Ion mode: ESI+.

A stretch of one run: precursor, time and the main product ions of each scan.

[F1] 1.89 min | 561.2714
strong (>30%): 268.131 250.117 121.076
medium (5-30%): 251.123 232.106 94.064 251.111 269.132 122.061 121.090 175.091 204.117 250.139 248.099 139.090 187.097
weak (<5%): 160.964 342.953

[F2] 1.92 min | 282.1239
strong (>30%): 84.045 130.049 219.080 175.087 137.049 135.055 153.958 149.018 120.044 199.042 133.084 136.048
medium (5-30%): 264.124 147.092 262.124 175.101 129.064 201.076

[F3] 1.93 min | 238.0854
strong (>30%): 153.955 125.000 192.058 176.983 106.994 181.086 139.113 197.989
medium (5-30%): 98.098 120.060 120.984 168.061 188.940 236.172 134.975 134.994 136.949 154.055

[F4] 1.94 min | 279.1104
strong (>30%): 176.985 149.024 194.995 153.954
medium (5-30%): 136.953 203.003 236.035 179.003 196.001 135.947 136.043 219.060 219.075 84.046 173.048 118.944 154.966 180.000

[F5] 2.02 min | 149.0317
strong (>30%): 121.030 93.031 133.075 88.934 90.902 130.046 128.059 146.060
medium (5-30%): 122.066

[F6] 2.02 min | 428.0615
strong (>30%): 136.061
medium (5-30%): 246.132 140.073 98.981 229.242 250.118 136.082 338.148 366.107 85.028 342.174 372.119 160.079 384.127 159.087 180.083 214.085 230.941

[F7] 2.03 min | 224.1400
strong (>30%): 165.056 93.069 121.064
medium (5-30%): 91.052 87.044 94.071 91.063 92.060 222.112 112.043 77.040 119.050 136.960 112.054 120.053 211.112 135.041 146.082

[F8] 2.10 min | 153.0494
strong (>30%): 110.035
medium (5-30%): 136.013 128.043 81.008 82.011 95.047 135.033
weak (<5%): 130.942 125.045 96.054

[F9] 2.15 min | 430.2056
strong (>30%): 266.115
medium (5-30%): 175.087 267.117 137.070 136.062 92.049 203.080 248.102 266.149 268.119 137.087 165.074 249.088 136.073 266.161 130.049 136.090 84.044

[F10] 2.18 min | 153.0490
strong (>30%): 110.035
medium (5-30%): 136.012 111.040 111.032 81.010 140.953 122.067 93.061 126.059 106.992
weak (<5%): 109.911

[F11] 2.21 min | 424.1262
strong (>30%): 295.060 259.039 192.032 277.049 349.069 260.024
medium (5-30%): 214.016 156.012 232.028 162.024 186.021 84.045 114.000 128.017 241.027 296.061 361.072 138.002

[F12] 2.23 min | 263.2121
strong (>30%): 86.097 132.102
medium (5-30%): 133.103 87.100 176.990 153.951 190.095 126.090 220.085 237.928 133.991 118.980
weak (<5%): 148.117 151.049 128.954 148.962 190.987 253.071
